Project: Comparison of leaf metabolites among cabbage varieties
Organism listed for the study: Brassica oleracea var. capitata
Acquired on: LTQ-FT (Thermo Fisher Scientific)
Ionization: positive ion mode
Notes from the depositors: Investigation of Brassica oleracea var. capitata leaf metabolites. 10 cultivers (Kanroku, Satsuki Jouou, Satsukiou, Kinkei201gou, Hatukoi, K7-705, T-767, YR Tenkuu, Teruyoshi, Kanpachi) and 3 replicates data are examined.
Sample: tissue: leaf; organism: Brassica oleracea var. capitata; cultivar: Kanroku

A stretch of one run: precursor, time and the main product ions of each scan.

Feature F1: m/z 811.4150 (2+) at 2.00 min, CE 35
mz, Intensity
666.135, 0.16
666.871, 0.06
680.138, 0.51
680.871, 0.11
722.793, 0.17
723.478, 0.07
736.275, 0.38
737.004, 1.00
788.194, 0.23
788.991, 0.08
793.627, 0.07
801.876, 0.08
1065.478, 0.08
1066.493, 0.07
1164.531, 0.15
1165.603, 0.15
1221.570, 0.07
1222.663, 0.06

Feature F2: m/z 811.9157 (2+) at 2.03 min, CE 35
mz, Intensity
666.307, 0.13
680.274, 0.46
681.038, 0.18
723.044, 0.17
728.209, 0.06
736.823, 1.00
737.491, 0.38
788.427, 0.17
789.199, 0.08
793.390, 0.04
794.041, 0.09
802.206, 0.07
1066.487, 0.07
1164.549, 0.09
1165.570, 0.20
1166.564, 0.07
1221.730, 0.04
1222.614, 0.07

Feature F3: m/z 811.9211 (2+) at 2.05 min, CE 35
mz, Intensity
666.271, 0.11
667.100, 0.04
680.261, 0.45
680.998, 0.18
723.142, 0.14
728.406, 0.06
736.847, 1.00
737.577, 0.31
788.288, 0.13
788.985, 0.10
793.688, 0.08
802.265, 0.07
1065.657, 0.04
1066.526, 0.07
1164.728, 0.09
1165.631, 0.17
1166.619, 0.05
1222.563, 0.07

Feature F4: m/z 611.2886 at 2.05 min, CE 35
mz, Intensity
195.144, 0.14
196.157, 0.07
236.177, 0.07
237.196, 0.05
365.243, 0.05
366.227, 0.12
368.255, 0.06
369.246, 0.08
397.278, 0.43
398.285, 0.94
399.217, 0.14
436.249, 0.06
437.216, 0.14
448.231, 0.43
449.257, 1.00
450.370, 0.16
578.249, 0.32
579.203, 0.07

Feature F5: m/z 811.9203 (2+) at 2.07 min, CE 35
mz, Intensity
666.289, 0.08
666.971, 0.04
680.263, 0.34
680.994, 0.14
722.899, 0.09
723.606, 0.05
728.163, 0.04
736.977, 1.00
737.969, 0.07
788.549, 0.20
793.667, 0.07
794.422, 0.04
802.181, 0.06
1066.486, 0.05
1164.654, 0.07
1165.571, 0.14
1166.534, 0.05
1222.538, 0.06

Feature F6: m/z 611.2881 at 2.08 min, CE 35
mz, Intensity
195.103, 0.13
196.129, 0.06
236.188, 0.05
365.260, 0.06
366.298, 0.12
368.265, 0.06
369.267, 0.09
397.266, 0.41
398.276, 0.91
399.293, 0.13
436.263, 0.08
437.197, 0.13
448.222, 0.41
449.204, 1.00
450.273, 0.17
578.238, 0.27
579.253, 0.07
593.226, 0.05

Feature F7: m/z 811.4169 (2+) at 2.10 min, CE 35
mz, Intensity
665.771, 0.12
666.560, 0.14
680.050, 0.81
680.906, 0.11
722.622, 0.19
727.772, 0.08
736.365, 0.90
736.971, 1.00
787.927, 0.19
788.586, 0.20
793.211, 0.13
794.127, 0.07
801.745, 0.12
1065.536, 0.12
1164.571, 0.26
1165.566, 0.19
1221.566, 0.11
1222.615, 0.08

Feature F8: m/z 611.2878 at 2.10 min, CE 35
mz, Intensity
195.137, 0.14
196.153, 0.06
236.170, 0.06
237.153, 0.04
365.268, 0.06
366.222, 0.14
368.243, 0.07
369.233, 0.09
397.290, 0.40
398.294, 0.90
399.264, 0.21
436.308, 0.07
437.193, 0.12
448.181, 0.45
449.207, 1.00
450.259, 0.24
578.263, 0.27
579.292, 0.09

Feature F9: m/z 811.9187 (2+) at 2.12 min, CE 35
mz, Intensity
666.276, 0.11
680.235, 0.46
681.027, 0.20
722.782, 0.13
723.454, 0.07
727.977, 0.03
736.455, 0.22
737.079, 1.00
738.068, 0.09
788.619, 0.25
794.058, 0.11
802.232, 0.07
1066.547, 0.07
1164.538, 0.06
1165.594, 0.16
1166.601, 0.08
1222.673, 0.05
1223.655, 0.04

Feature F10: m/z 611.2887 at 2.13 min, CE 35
mz, Intensity
195.120, 0.16
196.101, 0.08
236.160, 0.08
366.241, 0.13
367.294, 0.10
368.336, 0.07
369.315, 0.10
397.242, 0.45
398.232, 0.87
399.220, 0.66
436.231, 0.06
437.215, 0.12
438.246, 0.12
448.221, 0.36
449.307, 1.00
450.282, 0.77
578.308, 0.15
579.228, 0.33

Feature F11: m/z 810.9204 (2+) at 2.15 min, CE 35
mz, Intensity
665.827, 0.06
666.636, 0.06
680.056, 0.45
680.888, 0.05
722.501, 0.11
736.599, 1.00
788.067, 0.20
793.215, 0.09
793.972, 0.04
994.654, 0.04
1065.575, 0.06
1164.518, 0.17
1165.601, 0.07
1221.572, 0.06
1222.607, 0.05

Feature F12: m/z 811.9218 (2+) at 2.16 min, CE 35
mz, Intensity
666.198, 0.10
666.901, 0.06
680.384, 0.61
681.447, 0.06
722.798, 0.11
723.575, 0.07
728.587, 0.05
736.776, 1.00
737.537, 0.46
788.613, 0.23
793.665, 0.08
794.354, 0.06
802.199, 0.07
1066.511, 0.07
1164.534, 0.08
1165.574, 0.18
1166.589, 0.09
1222.645, 0.07

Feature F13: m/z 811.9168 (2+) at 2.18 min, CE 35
mz, Intensity
665.972, 0.05
666.612, 0.10
680.228, 0.41
681.044, 0.16
722.791, 0.09
723.556, 0.06
728.127, 0.06
736.405, 0.15
737.025, 1.00
737.962, 0.07
788.573, 0.23
794.079, 0.09
802.302, 0.08
1066.513, 0.06
1164.536, 0.07
1165.563, 0.16
1166.582, 0.06
1222.632, 0.06

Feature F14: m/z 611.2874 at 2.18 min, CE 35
mz, Intensity
195.055, 0.11
196.036, 0.06
236.204, 0.05
237.188, 0.04
365.232, 0.05
366.238, 0.09
368.246, 0.05
369.229, 0.12
397.248, 0.42
398.248, 0.90
399.329, 0.16
436.303, 0.06
437.240, 0.13
448.260, 0.43
449.268, 1.00
450.354, 0.17
578.290, 0.25
579.328, 0.09

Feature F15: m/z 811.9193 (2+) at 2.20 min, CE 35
mz, Intensity
666.237, 0.09
666.942, 0.05
679.999, 0.13
680.605, 0.31
681.536, 0.04
722.824, 0.07
723.633, 0.05
728.095, 0.05
736.966, 1.00
737.945, 0.12
788.530, 0.20
793.694, 0.06
802.185, 0.06
1066.497, 0.05
1164.553, 0.06
1165.558, 0.12
1166.519, 0.05
1222.631, 0.06

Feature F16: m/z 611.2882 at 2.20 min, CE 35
mz, Intensity
195.115, 0.13
196.136, 0.06
236.187, 0.05
237.231, 0.04
366.216, 0.12
367.192, 0.04
368.153, 0.06
369.179, 0.08
397.353, 0.48
398.281, 0.75
399.315, 0.21
436.178, 0.08
437.260, 0.11
448.214, 0.34
449.250, 1.00
450.270, 0.27
578.246, 0.30
579.369, 0.10

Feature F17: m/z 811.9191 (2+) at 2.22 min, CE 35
mz, Intensity
666.304, 0.13
679.807, 0.10
680.529, 0.60
681.437, 0.07
722.795, 0.13
723.539, 0.07
728.113, 0.07
736.790, 1.00
737.520, 0.66
788.309, 0.14
788.977, 0.16
793.778, 0.11
802.570, 0.07
1066.543, 0.10
1164.500, 0.07
1165.576, 0.20
1166.555, 0.10
1222.578, 0.08

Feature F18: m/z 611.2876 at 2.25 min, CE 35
mz, Intensity
195.114, 0.12
196.155, 0.06
236.199, 0.05
237.269, 0.05
365.222, 0.05
366.222, 0.10
369.214, 0.09
397.225, 0.39
398.276, 0.81
399.285, 0.15
436.258, 0.06
437.201, 0.14
448.196, 0.39
449.227, 1.00
450.188, 0.19
578.223, 0.25
579.252, 0.08
593.352, 0.04

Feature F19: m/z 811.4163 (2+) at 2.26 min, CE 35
mz, Intensity
666.061, 0.10
667.063, 0.05
680.175, 0.42
681.026, 0.13
722.755, 0.13
736.717, 1.00
737.488, 0.35
788.294, 0.14
789.024, 0.07
793.269, 0.07
794.026, 0.06
1065.502, 0.04
1066.554, 0.06
1164.538, 0.10
1165.610, 0.16
1166.542, 0.05
1221.519, 0.04
1222.619, 0.07

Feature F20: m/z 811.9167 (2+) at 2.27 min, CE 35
mz, Intensity
666.330, 0.09
667.076, 0.06
680.249, 0.38
681.015, 0.21
723.042, 0.16
728.116, 0.06
736.855, 1.00
737.602, 0.38
788.589, 0.23
793.232, 0.04
794.048, 0.06
802.238, 0.05
1065.474, 0.04
1066.476, 0.07
1164.765, 0.08
1165.614, 0.17
1166.582, 0.07
1222.598, 0.06

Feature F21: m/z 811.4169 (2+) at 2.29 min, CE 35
mz, Intensity
665.878, 0.07
666.522, 0.09
679.790, 0.18
680.430, 0.41
722.743, 0.12
723.597, 0.05
736.636, 1.00
737.489, 0.27
788.220, 0.19
793.390, 0.07
794.056, 0.08
1065.516, 0.06
1066.506, 0.05
1164.509, 0.11
1165.509, 0.13
1166.524, 0.06
1221.624, 0.05
1222.584, 0.05

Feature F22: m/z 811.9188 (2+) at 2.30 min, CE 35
mz, Intensity
666.357, 0.12
680.281, 0.40
681.031, 0.18
722.857, 0.08
723.514, 0.07
728.182, 0.07
736.410, 0.20
737.102, 1.00
737.999, 0.08
788.602, 0.21
793.406, 0.04
794.077, 0.09
802.161, 0.07
1066.569, 0.07
1164.557, 0.07
1165.603, 0.15
1166.543, 0.07
1222.540, 0.06

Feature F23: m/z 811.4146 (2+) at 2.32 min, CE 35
mz, Intensity
666.066, 0.14
680.104, 0.49
681.004, 0.10
722.732, 0.14
727.744, 0.04
736.655, 1.00
737.470, 0.22
788.168, 0.18
789.020, 0.04
793.271, 0.06
794.049, 0.04
801.815, 0.07
1065.497, 0.06
1066.502, 0.05
1164.568, 0.13
1165.581, 0.12
1221.614, 0.05
1222.548, 0.04

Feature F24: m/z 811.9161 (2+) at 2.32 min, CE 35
mz, Intensity
666.686, 0.29
680.194, 0.28
680.816, 0.35
681.532, 0.14
722.845, 0.12
723.740, 0.11
736.858, 0.79
737.530, 1.00
738.360, 0.06
788.839, 0.28
794.086, 0.14
795.093, 0.07
802.544, 0.07
1066.570, 0.07
1165.673, 0.15
1166.530, 0.17
1222.613, 0.09
1223.605, 0.07

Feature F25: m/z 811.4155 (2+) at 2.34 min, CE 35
mz, Intensity
666.197, 0.14
667.039, 0.04
679.808, 0.19
680.626, 0.42
722.742, 0.13
723.571, 0.04
736.716, 1.00
737.473, 0.26
788.193, 0.16
788.932, 0.07
793.791, 0.06
801.924, 0.04
1065.477, 0.05
1066.568, 0.07
1164.483, 0.11
1165.646, 0.17
1221.564, 0.03
1222.614, 0.07

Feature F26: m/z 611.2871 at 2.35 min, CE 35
mz, Intensity
195.130, 0.14
196.152, 0.06
236.203, 0.06
237.209, 0.04
365.221, 0.06
366.240, 0.12
368.237, 0.05
369.226, 0.08
397.307, 0.43
398.288, 1.00
399.270, 0.15
436.167, 0.07
437.155, 0.13
448.242, 0.42
449.226, 0.95
450.226, 0.17
578.278, 0.31
579.268, 0.08

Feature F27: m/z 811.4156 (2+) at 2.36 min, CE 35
mz, Intensity
666.172, 0.12
680.100, 0.51
680.978, 0.10
722.696, 0.13
727.773, 0.04
736.632, 1.00
737.493, 0.15
787.935, 0.11
788.612, 0.13
793.121, 0.05
794.151, 0.05
802.108, 0.04
1065.499, 0.06
1066.537, 0.05
1164.558, 0.17
1165.573, 0.12
1221.578, 0.06
1222.569, 0.05

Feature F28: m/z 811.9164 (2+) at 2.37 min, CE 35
mz, Intensity
666.272, 0.11
679.939, 0.12
680.545, 0.48
681.446, 0.05
722.803, 0.11
723.570, 0.06
728.126, 0.06
736.759, 1.00
737.502, 0.43
788.368, 0.15
789.111, 0.08
793.674, 0.12
802.517, 0.05
1066.516, 0.08
1164.553, 0.08
1165.544, 0.21
1166.573, 0.06
1222.602, 0.09

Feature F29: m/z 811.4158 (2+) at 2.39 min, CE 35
mz, Intensity
665.754, 0.06
666.471, 0.10
679.747, 0.20
680.356, 0.29
680.962, 0.09
722.703, 0.13
727.637, 0.04
736.619, 1.00
737.494, 0.21
788.182, 0.17
793.846, 0.06
801.734, 0.05
1065.493, 0.05
1066.500, 0.05
1164.501, 0.14
1165.557, 0.11
1221.579, 0.05
1222.641, 0.05

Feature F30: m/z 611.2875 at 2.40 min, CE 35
mz, Intensity
195.104, 0.11
196.157, 0.07
236.170, 0.04
365.326, 0.06
366.312, 0.10
368.253, 0.05
369.203, 0.09
397.333, 0.41
398.319, 0.84
399.349, 0.15
436.304, 0.08
437.178, 0.13
448.200, 0.39
449.229, 1.00
450.239, 0.17
578.277, 0.29
579.261, 0.06
593.203, 0.04

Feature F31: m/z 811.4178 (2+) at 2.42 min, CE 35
mz, Intensity
665.781, 0.06
666.533, 0.08
680.087, 0.46
681.004, 0.09
722.653, 0.12
727.680, 0.04
736.617, 1.00
737.500, 0.12
787.800, 0.08
788.527, 0.16
793.217, 0.09
794.048, 0.06
801.728, 0.05
1065.494, 0.06
1164.582, 0.16
1165.551, 0.10
1221.593, 0.06
1222.562, 0.05

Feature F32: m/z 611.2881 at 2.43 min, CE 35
mz, Intensity
195.093, 0.13
196.093, 0.05
236.196, 0.05
365.231, 0.06
366.252, 0.11
368.288, 0.05
369.227, 0.10
397.236, 0.35
398.240, 0.77
399.323, 0.18
436.263, 0.08
437.221, 0.12
448.236, 0.38
449.245, 1.00
450.278, 0.26
578.259, 0.26
579.224, 0.09
593.244, 0.05

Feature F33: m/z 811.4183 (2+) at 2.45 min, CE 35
mz, Intensity
665.802, 0.06
666.497, 0.09
680.095, 0.50
680.867, 0.12
722.384, 0.05
723.004, 0.06
736.614, 1.00
737.439, 0.21
788.084, 0.17
788.988, 0.06
793.201, 0.07
801.786, 0.05
1065.456, 0.06
1066.549, 0.05
1164.557, 0.13
1165.543, 0.11
1166.565, 0.04
1221.596, 0.06

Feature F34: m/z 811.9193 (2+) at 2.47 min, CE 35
mz, Intensity
666.022, 0.06
666.853, 0.07
680.205, 0.31
680.918, 0.40
723.129, 0.19
728.613, 0.07
736.634, 0.49
737.264, 1.00
738.053, 0.27
788.788, 0.24
789.553, 0.05
793.802, 0.07
794.706, 0.07
1066.618, 0.07
1164.714, 0.05
1165.558, 0.12
1166.658, 0.12
1223.453, 0.05

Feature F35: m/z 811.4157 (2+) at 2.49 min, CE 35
mz, Intensity
666.088, 0.19
680.112, 0.69
680.975, 0.13
722.846, 0.21
728.082, 0.07
736.362, 0.52
737.039, 1.00
788.169, 0.24
789.182, 0.06
793.281, 0.09
794.017, 0.06
802.095, 0.08
1065.467, 0.08
1066.378, 0.06
1164.553, 0.22
1165.571, 0.17
1221.579, 0.07
1222.620, 0.08

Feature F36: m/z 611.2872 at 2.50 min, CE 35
mz, Intensity
195.094, 0.13
196.135, 0.06
236.227, 0.07
365.167, 0.06
366.217, 0.13
368.178, 0.06
369.199, 0.09
397.221, 0.42
398.242, 1.00
399.214, 0.15
436.199, 0.07
437.221, 0.14
448.364, 0.53
449.291, 1.00
450.248, 0.19
578.295, 0.27
579.328, 0.06
593.320, 0.06

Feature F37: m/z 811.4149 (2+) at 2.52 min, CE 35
mz, Intensity
666.057, 0.14
680.264, 0.53
722.598, 0.12
728.145, 0.05
736.649, 1.00
737.485, 0.30
788.327, 0.14
789.290, 0.05
793.158, 0.07
793.819, 0.05
801.882, 0.04
995.539, 0.04
1065.556, 0.05
1066.528, 0.06
1164.554, 0.16
1165.549, 0.13
1221.613, 0.07
1222.599, 0.06

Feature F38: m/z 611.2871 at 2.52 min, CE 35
mz, Intensity
195.120, 0.12
196.196, 0.06
236.249, 0.04
365.247, 0.05
366.239, 0.11
368.271, 0.06
369.219, 0.10
397.219, 0.39
398.246, 0.87
399.292, 0.21
436.221, 0.08
437.205, 0.14
448.249, 0.38
449.234, 1.00
450.188, 0.30
578.313, 0.25
579.305, 0.09
593.297, 0.05

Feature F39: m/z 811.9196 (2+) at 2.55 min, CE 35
mz, Intensity
666.166, 0.06
666.871, 0.12
680.187, 0.26
680.955, 0.53
722.727, 0.06
723.606, 0.11
728.553, 0.09
736.800, 0.60
737.533, 1.00
738.393, 0.07
789.009, 0.26
794.195, 0.09
794.820, 0.05
1164.426, 0.08
1165.521, 0.16
1166.574, 0.21
1222.714, 0.09
1223.630, 0.08

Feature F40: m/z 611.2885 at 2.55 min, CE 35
mz, Intensity
195.092, 0.15
196.141, 0.05
236.116, 0.06
365.244, 0.07
366.238, 0.13
368.388, 0.05
369.328, 0.10
397.217, 0.44
398.271, 0.94
399.298, 0.16
436.226, 0.06
437.172, 0.17
448.219, 0.42
449.198, 1.00
450.257, 0.23
578.359, 0.34
579.288, 0.08
593.330, 0.04

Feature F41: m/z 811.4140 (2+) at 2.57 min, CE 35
mz, Intensity
666.109, 0.09
680.113, 0.52
681.069, 0.06
722.388, 0.05
723.089, 0.06
727.792, 0.05
736.598, 1.00
737.467, 0.17
788.075, 0.17
788.897, 0.05
793.243, 0.08
801.701, 0.07
1065.509, 0.06
1066.449, 0.06
1164.503, 0.14
1165.572, 0.11
1221.524, 0.06
1222.599, 0.04

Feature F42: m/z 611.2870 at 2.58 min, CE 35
mz, Intensity
195.071, 0.13
196.100, 0.07
236.157, 0.07
365.226, 0.07
366.324, 0.10
368.249, 0.06
369.201, 0.10
397.256, 0.39
398.262, 0.85
399.250, 0.20
436.273, 0.09
437.175, 0.12
448.186, 0.42
449.206, 1.00
450.211, 0.30
578.373, 0.25
579.368, 0.10
593.352, 0.06

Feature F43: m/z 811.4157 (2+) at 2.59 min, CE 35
mz, Intensity
665.748, 0.05
666.534, 0.12
679.860, 0.17
680.485, 0.55
722.750, 0.16
723.433, 0.08
728.112, 0.04
736.767, 1.00
737.454, 0.30
788.591, 0.21
793.716, 0.12
1065.503, 0.06
1066.572, 0.07
1164.539, 0.12
1165.535, 0.24
1166.627, 0.05
1221.677, 0.08
1222.588, 0.08

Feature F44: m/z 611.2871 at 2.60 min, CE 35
mz, Intensity
195.165, 0.15
196.129, 0.07
236.214, 0.05
365.152, 0.07
366.187, 0.12
368.268, 0.05
369.299, 0.08
397.257, 0.40
398.239, 0.84
399.240, 0.18
436.315, 0.08
437.227, 0.14
448.232, 0.39
449.248, 1.00
450.308, 0.25
578.219, 0.29
579.320, 0.08
593.287, 0.04

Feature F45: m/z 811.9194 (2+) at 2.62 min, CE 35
mz, Intensity
666.251, 0.13
667.052, 0.07
680.028, 0.18
680.716, 0.50
722.915, 0.13
728.213, 0.06
736.812, 1.00
737.504, 0.42
788.592, 0.25
793.682, 0.10
794.505, 0.04
802.213, 0.08
1065.479, 0.04
1066.520, 0.08
1164.573, 0.08
1165.580, 0.20
1166.573, 0.08
1222.556, 0.08

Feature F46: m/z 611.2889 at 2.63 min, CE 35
mz, Intensity
195.051, 0.14
196.109, 0.06
236.221, 0.06
365.259, 0.06
366.240, 0.13
368.260, 0.05
369.247, 0.10
397.217, 0.43
398.241, 0.85
399.243, 0.17
436.316, 0.06
437.172, 0.12
448.189, 0.43
449.218, 1.00
450.157, 0.21
578.265, 0.27
579.336, 0.09
593.325, 0.04

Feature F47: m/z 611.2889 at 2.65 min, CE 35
mz, Intensity
195.132, 0.15
196.235, 0.08
236.183, 0.06
366.256, 0.12
367.228, 0.09
369.268, 0.09
370.287, 0.06
397.223, 0.39
398.217, 0.68
399.251, 0.77
437.214, 0.11
438.203, 0.14
448.281, 0.27
449.260, 0.88
450.308, 1.00
578.625, 0.11
579.315, 0.31
593.288, 0.06

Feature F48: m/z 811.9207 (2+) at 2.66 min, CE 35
mz, Intensity
666.246, 0.09
666.927, 0.11
679.738, 0.09
680.591, 0.58
681.306, 0.11
723.352, 0.16
728.698, 0.07
736.865, 0.64
737.559, 1.00
788.892, 0.25
793.684, 0.06
794.480, 0.08
1066.569, 0.08
1067.547, 0.06
1164.562, 0.06
1165.612, 0.11
1166.573, 0.18
1222.660, 0.04

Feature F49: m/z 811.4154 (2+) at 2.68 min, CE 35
mz, Intensity
666.516, 0.11
679.784, 0.10
680.489, 0.50
722.731, 0.13
723.516, 0.04
736.405, 0.23
737.008, 1.00
737.904, 0.06
788.298, 0.16
788.990, 0.04
793.636, 0.11
1065.545, 0.05
1066.476, 0.05
1164.564, 0.10
1165.510, 0.15
1166.515, 0.06
1221.540, 0.04
1222.574, 0.08

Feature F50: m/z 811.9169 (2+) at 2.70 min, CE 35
mz, Intensity
666.289, 0.10
667.045, 0.03
680.322, 0.38
681.100, 0.12
722.834, 0.08
723.557, 0.05
728.158, 0.05
736.973, 1.00
737.954, 0.06
788.545, 0.20
793.655, 0.08
802.239, 0.06
1065.618, 0.03
1066.575, 0.04
1164.558, 0.07
1165.586, 0.14
1166.573, 0.05
1222.668, 0.05

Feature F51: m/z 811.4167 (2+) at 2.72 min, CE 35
mz, Intensity
665.791, 0.09
666.552, 0.11
680.069, 0.69
680.995, 0.14
722.617, 0.19
736.267, 0.77
737.019, 1.00
787.858, 0.13
788.501, 0.20
793.176, 0.13
794.048, 0.07
801.715, 0.09
994.343, 0.05
1065.530, 0.11
1164.519, 0.22
1165.587, 0.16
1221.580, 0.09
1222.606, 0.07

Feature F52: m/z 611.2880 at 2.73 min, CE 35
mz, Intensity
195.159, 0.13
196.104, 0.06
236.180, 0.06
366.202, 0.12
367.240, 0.06
368.180, 0.05
369.186, 0.09
397.222, 0.43
398.231, 0.85
399.288, 0.26
436.183, 0.09
437.177, 0.12
448.230, 0.41
449.260, 1.00
450.292, 0.35
578.228, 0.25
579.283, 0.12
593.292, 0.07

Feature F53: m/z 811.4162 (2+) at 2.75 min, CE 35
mz, Intensity
666.141, 0.11
679.795, 0.26
680.540, 0.28
722.682, 0.14
727.829, 0.04
736.546, 1.00
737.483, 0.17
788.206, 0.17
793.252, 0.07
794.088, 0.06
801.754, 0.04
994.454, 0.04
1065.504, 0.07
1066.496, 0.04
1164.534, 0.16
1165.600, 0.09
1221.607, 0.07
1222.600, 0.04

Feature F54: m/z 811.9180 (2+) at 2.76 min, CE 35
mz, Intensity
666.223, 0.13
666.990, 0.06
680.263, 0.46
681.016, 0.21
723.139, 0.12
728.540, 0.05
736.858, 1.00
737.552, 0.36
788.333, 0.15
789.025, 0.10
793.710, 0.12
802.501, 0.06
1065.547, 0.05
1066.478, 0.07
1164.474, 0.09
1165.532, 0.19
1166.600, 0.08
1222.629, 0.07

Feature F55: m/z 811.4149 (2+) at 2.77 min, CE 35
mz, Intensity
665.833, 0.06
666.500, 0.08
680.109, 0.52
681.002, 0.05
722.668, 0.11
727.729, 0.05
736.619, 1.00
737.507, 0.13
788.107, 0.17
793.127, 0.06
793.823, 0.04
801.711, 0.04
994.441, 0.04
1065.487, 0.07
1164.533, 0.16
1165.594, 0.10
1221.582, 0.07
1222.586, 0.05

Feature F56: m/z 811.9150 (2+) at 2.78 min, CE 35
mz, Intensity
666.239, 0.10
667.116, 0.05
680.254, 0.37
681.026, 0.17
723.060, 0.13
728.162, 0.03
736.999, 1.00
737.932, 0.10
788.365, 0.08
789.034, 0.12
793.791, 0.07
802.240, 0.07
995.584, 0.03
1066.516, 0.04
1164.567, 0.06
1165.509, 0.14
1166.517, 0.07
1222.555, 0.07

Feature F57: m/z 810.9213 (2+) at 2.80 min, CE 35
mz, Intensity
665.993, 0.17
680.045, 0.50
680.905, 0.05
722.649, 0.13
727.684, 0.05
736.563, 1.00
737.409, 0.12
788.089, 0.21
788.917, 0.04
793.057, 0.07
801.687, 0.04
994.518, 0.05
1065.533, 0.09
1066.562, 0.05
1164.615, 0.16
1165.601, 0.10
1221.521, 0.07
1222.578, 0.04

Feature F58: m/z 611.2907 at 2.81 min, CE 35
mz, Intensity
195.106, 0.12
196.163, 0.06
236.172, 0.06
237.152, 0.05
365.213, 0.05
366.253, 0.12
368.173, 0.06
369.292, 0.07
397.210, 0.37
398.216, 0.82
399.318, 0.22
436.243, 0.08
437.192, 0.14
448.248, 0.44
449.237, 1.00
450.314, 0.29
578.260, 0.24
579.344, 0.13

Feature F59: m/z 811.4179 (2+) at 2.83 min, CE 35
mz, Intensity
665.840, 0.09
666.556, 0.10
679.855, 0.41
680.460, 0.47
722.665, 0.19
727.925, 0.08
736.281, 0.72
737.040, 1.00
787.820, 0.17
788.621, 0.19
793.222, 0.12
801.687, 0.08
1065.535, 0.10
1066.465, 0.05
1164.582, 0.24
1165.558, 0.19
1221.650, 0.09
1222.624, 0.08

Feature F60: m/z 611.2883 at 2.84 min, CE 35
mz, Intensity
195.131, 0.14
196.149, 0.08
236.206, 0.05
366.238, 0.11
367.256, 0.06
369.260, 0.09
397.243, 0.42
398.251, 0.77
399.208, 0.41
436.220, 0.08
437.206, 0.12
438.281, 0.07
448.244, 0.38
449.231, 1.00
450.319, 0.53
578.228, 0.19
579.239, 0.18
593.232, 0.06

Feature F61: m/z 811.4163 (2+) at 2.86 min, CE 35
mz, Intensity
665.812, 0.07
666.575, 0.08
680.112, 0.43
681.063, 0.06
722.664, 0.11
736.567, 1.00
737.439, 0.18
788.128, 0.17
788.925, 0.04
793.202, 0.09
801.826, 0.06
994.450, 0.04
1065.446, 0.06
1066.499, 0.04
1164.499, 0.13
1165.577, 0.14
1221.575, 0.07
1222.542, 0.05

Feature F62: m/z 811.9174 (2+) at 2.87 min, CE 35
mz, Intensity
666.540, 0.08
680.406, 0.44
681.452, 0.04
722.845, 0.10
723.549, 0.04
728.096, 0.06
736.984, 1.00
737.971, 0.05
788.515, 0.16
793.267, 0.03
794.038, 0.06
802.253, 0.06
995.497, 0.03
1066.453, 0.04
1164.620, 0.06
1165.592, 0.12
1166.578, 0.05
1222.565, 0.05

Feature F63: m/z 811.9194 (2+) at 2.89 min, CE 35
mz, Intensity
666.147, 0.09
666.956, 0.12
680.169, 0.33
680.795, 0.28
681.552, 0.07
722.749, 0.09
723.557, 0.08
728.319, 0.07
736.743, 0.71
737.472, 1.00
788.702, 0.27
794.161, 0.09
1066.487, 0.07
1067.705, 0.06
1164.490, 0.07
1165.485, 0.16
1166.534, 0.14
1223.590, 0.06

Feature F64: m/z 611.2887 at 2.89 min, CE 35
mz, Intensity
195.204, 0.13
196.162, 0.07
236.243, 0.05
237.190, 0.05
365.362, 0.06
366.245, 0.09
368.187, 0.06
369.178, 0.09
397.285, 0.39
398.287, 0.82
399.279, 0.24
436.413, 0.07
437.240, 0.13
448.225, 0.44
449.221, 1.00
450.196, 0.32
578.294, 0.25
579.378, 0.12

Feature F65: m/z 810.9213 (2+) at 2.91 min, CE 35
mz, Intensity
666.095, 0.29
680.050, 0.72
680.880, 0.12
722.204, 0.13
723.010, 0.15
727.877, 0.08
736.329, 1.00
736.958, 0.94
788.103, 0.32
793.017, 0.08
793.777, 0.07
994.486, 0.08
1065.492, 0.13
1066.520, 0.05
1164.535, 0.30
1165.595, 0.15
1221.624, 0.12
1222.583, 0.06

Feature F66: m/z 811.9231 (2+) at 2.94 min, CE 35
mz, Intensity
666.470, 0.15
680.215, 0.45
681.016, 0.18
723.091, 0.15
727.933, 0.05
736.772, 1.00
737.519, 0.41
788.610, 0.23
793.703, 0.10
794.388, 0.03
802.192, 0.08
1065.540, 0.04
1066.474, 0.07
1164.723, 0.10
1165.656, 0.16
1166.653, 0.07
1222.642, 0.07
1223.601, 0.04

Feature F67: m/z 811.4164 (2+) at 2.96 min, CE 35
mz, Intensity
666.111, 0.13
680.135, 0.43
680.909, 0.08
722.701, 0.12
728.150, 0.05
736.617, 1.00
737.434, 0.19
787.861, 0.09
788.579, 0.12
793.503, 0.12
801.722, 0.06
994.496, 0.05
1065.531, 0.06
1066.533, 0.05
1164.539, 0.13
1165.546, 0.11
1221.581, 0.06
1222.545, 0.05

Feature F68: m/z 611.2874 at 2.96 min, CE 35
mz, Intensity
195.137, 0.11
196.222, 0.06
236.180, 0.05
365.317, 0.05
366.266, 0.12
368.273, 0.05
369.171, 0.09
397.270, 0.41
398.291, 0.83
399.308, 0.14
436.336, 0.07
437.178, 0.13
448.220, 0.41
449.247, 1.00
450.210, 0.21
578.275, 0.28
579.315, 0.08
593.237, 0.06

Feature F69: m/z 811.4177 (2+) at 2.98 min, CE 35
mz, Intensity
666.075, 0.13
680.082, 0.47
681.095, 0.08
722.469, 0.07
723.109, 0.06
736.550, 1.00
737.430, 0.16
788.074, 0.17
788.986, 0.05
793.275, 0.06
794.106, 0.05
994.504, 0.04
1065.537, 0.07
1066.499, 0.04
1164.528, 0.15
1165.518, 0.10
1221.549, 0.07
1222.530, 0.04

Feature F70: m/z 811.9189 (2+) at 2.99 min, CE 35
mz, Intensity
666.243, 0.09
680.420, 0.43
681.499, 0.04
722.861, 0.08
723.650, 0.04
728.522, 0.03
736.953, 1.00
738.031, 0.08
788.537, 0.17
793.738, 0.08
794.591, 0.04
802.251, 0.07
1065.492, 0.04
1066.508, 0.06
1164.579, 0.06
1165.575, 0.15
1166.636, 0.06
1222.583, 0.06

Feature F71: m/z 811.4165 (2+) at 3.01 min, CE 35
mz, Intensity
666.106, 0.10
680.112, 0.47
680.969, 0.09
722.537, 0.06
723.291, 0.07
727.979, 0.05
736.710, 1.00
788.140, 0.15
788.979, 0.05
793.593, 0.07
994.462, 0.03
1065.567, 0.04
1066.508, 0.04
1164.515, 0.11
1165.604, 0.09
1166.490, 0.03
1221.610, 0.06
1222.582, 0.05

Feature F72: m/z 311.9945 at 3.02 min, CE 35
mz, Intensity
177.079, 0.05
204.114, 0.18
206.039, 0.10
209.118, 0.04
210.188, 0.06
211.179, 0.05
245.105, 0.04
246.095, 0.59
247.130, 0.13
248.083, 0.31
249.079, 0.04
270.023, 0.54
283.236, 0.14
284.030, 1.00

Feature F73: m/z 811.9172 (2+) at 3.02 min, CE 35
mz, Intensity
666.322, 0.12
667.130, 0.04
680.258, 0.45
681.034, 0.21
723.070, 0.15
728.221, 0.06
736.842, 1.00
737.578, 0.33
788.427, 0.18
789.073, 0.08
793.781, 0.09
802.309, 0.06
1065.552, 0.03
1066.558, 0.08
1164.562, 0.07
1165.591, 0.19
1166.648, 0.06
1222.624, 0.08

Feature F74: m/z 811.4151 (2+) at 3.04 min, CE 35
mz, Intensity
666.573, 0.12
680.162, 0.47
681.108, 0.10
722.755, 0.12
723.471, 0.06
728.057, 0.06
736.704, 1.00
737.537, 0.26
787.982, 0.07
788.660, 0.14
793.190, 0.06
793.988, 0.05
1065.493, 0.06
1066.508, 0.06
1164.577, 0.12
1165.523, 0.18
1221.670, 0.05
1222.678, 0.05
